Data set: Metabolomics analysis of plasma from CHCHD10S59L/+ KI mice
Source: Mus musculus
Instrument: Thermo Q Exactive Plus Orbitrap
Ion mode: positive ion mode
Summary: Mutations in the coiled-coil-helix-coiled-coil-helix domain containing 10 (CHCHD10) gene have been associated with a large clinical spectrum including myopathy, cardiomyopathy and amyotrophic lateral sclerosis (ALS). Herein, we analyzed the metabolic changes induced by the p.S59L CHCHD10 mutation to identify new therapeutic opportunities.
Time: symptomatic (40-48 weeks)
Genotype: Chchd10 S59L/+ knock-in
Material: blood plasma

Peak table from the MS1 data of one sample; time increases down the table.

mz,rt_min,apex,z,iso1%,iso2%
120.102,0.06,3.8e5,-,-,-
120.102,0.17,3.8e5,-,-,-
83.061,0.20,1.6e6,-,-,-
130.159,0.20,5.0e5,-,-,-
120.102,0.21,3.8e5,-,-,-
139.988,0.39,5.1e5,-,-,-
102.128,0.51,3.6e5,-,-,-
72.082,0.51,2.6e5,-,-,-
139.123,0.52,1.0e6,-,-,-
72.082,0.55,3.1e5,-,-,-
75.101,0.59,3.5e5,-,-,-
124.087,0.70,4.8e5,-,-,-
139.988,0.73,5.5e5,-,-,-
124.087,0.74,5.0e5,-,-,-
124.087,0.77,5.2e5,-,-,-
124.087,0.79,5.1e5,-,-,-
86.061,0.79,6.6e5,-,-,-
139.988,0.84,5.0e5,-,-,-
527.851,0.84,4.6e5,-,-,-
504.835,0.84,3.5e5,-,-,-
508.829,0.84,3.3e5,-,-,-
146.981,0.84,2.6e5,-,-,-
124.087,0.85,5.1e5,-,-,-
70.066,0.85,3.2e5,-,-,-
104.071,0.85,3.1e5,-,-,-
111.092,0.89,3.2e5,-,-,-
112.076,0.91,6.2e5,-,-,-
120.102,0.91,4.1e5,-,-,-
100.076,0.91,3.9e5,-,-,-
807.223,0.95,4.4e5,-,-,-
123.100,0.96,4.3e5,-,-,-
666.084,0.96,2.7e5,-,-,-
124.087,0.98,5.1e5,1,9,-
737.145,1.01,5.8e5,-,-,-
736.138,1.01,4.9e5,-,-,-
70.066,1.01,2.9e5,-,-,-
666.060,1.01,4.2e5,1,60,-
271.061,1.02,4.8e5,1,17,-
285.077,1.02,5.0e5,1,22,-
255.066,1.03,2.0e6,1,17,-
351.018,1.04,4.1e5,1,16,-
123.045,1.04,3.7e5,1,8,-
323.059,1.04,3.2e5,1,22,-
243.102,1.05,5.0e5,1,18,-
335.023,1.05,5.8e5,-,-,-
133.053,1.05,4.6e5,-,-,-
869.726,1.09,5.1e5,-,-,-
788.643,1.09,4.2e5,1,51,-
778.658,1.09,3.8e5,-,-,-
724.625,1.09,3.4e5,-,-,-
347.316,1.09,3.3e5,-,-,-
808.668,1.09,3.2e5,-,-,-
767.662,1.09,3.0e5,-,-,-
790.658,1.10,6.4e5,1,54,-
780.637,1.10,5.6e5,-,-,-
778.622,1.10,4.0e5,-,-,-
762.630,1.10,4.0e5,-,-,-
765.646,1.10,3.8e5,-,-,-
576.508,1.10,3.6e5,-,-,-
776.606,1.10,3.4e5,-,-,-
444.300,1.10,3.3e5,-,-,-
832.669,1.10,2.9e5,-,-,-
806.653,1.10,5.8e5,1,55,-
820.632,1.10,5.5e5,1,51,-
776.643,1.10,4.8e5,1,52,-
804.638,1.10,4.3e5,-,-,-
364.343,1.10,4.2e5,-,-,-
822.647,1.10,3.7e5,1,67,-
818.653,1.10,3.4e5,1,42,-
599.506,1.10,3.1e5,-,-,-
802.659,1.10,2.8e5,-,-,-
740.549,1.11,1.9e6,1,51,24
275.201,1.11,1.3e6,1,20,-
128.062,1.11,8.0e5,-,-,-
203.180,1.11,6.7e5,-,-,-
601.521,1.11,6.1e5,-,-,-
792.637,1.11,5.9e5,1,50,-
766.657,1.11,5.8e5,-,-,-
764.607,1.11,5.7e5,1,44,-
792.673,1.11,5.2e5,1,62,-
723.613,1.11,4.6e5,-,-,-
760.588,1.11,4.3e5,-,-,-
711.575,1.11,4.0e5,-,-,-
750.628,1.11,3.8e5,1,72,-
325.217,1.11,3.6e5,-,-,-
119.069,1.11,3.4e5,-,-,-
846.759,1.11,3.1e5,-,-,-
774.626,1.11,2.9e5,-,-,-
352.249,1.11,2.8e5,-,-,-
301.217,1.11,2.1e6,1,25,-
693.548,1.11,2.1e6,1,43,-
677.553,1.11,2.0e6,1,48,-
679.568,1.11,1.4e6,1,45,-
243.211,1.11,1.2e6,-,-,-
687.574,1.11,1.1e6,1,46,-
319.285,1.11,1.1e6,1,18,-
336.312,1.11,9.5e5,1,22,-
343.228,1.11,8.7e5,1,32,-
575.505,1.11,8.6e5,-,-,-
261.186,1.11,8.1e5,-,-,-
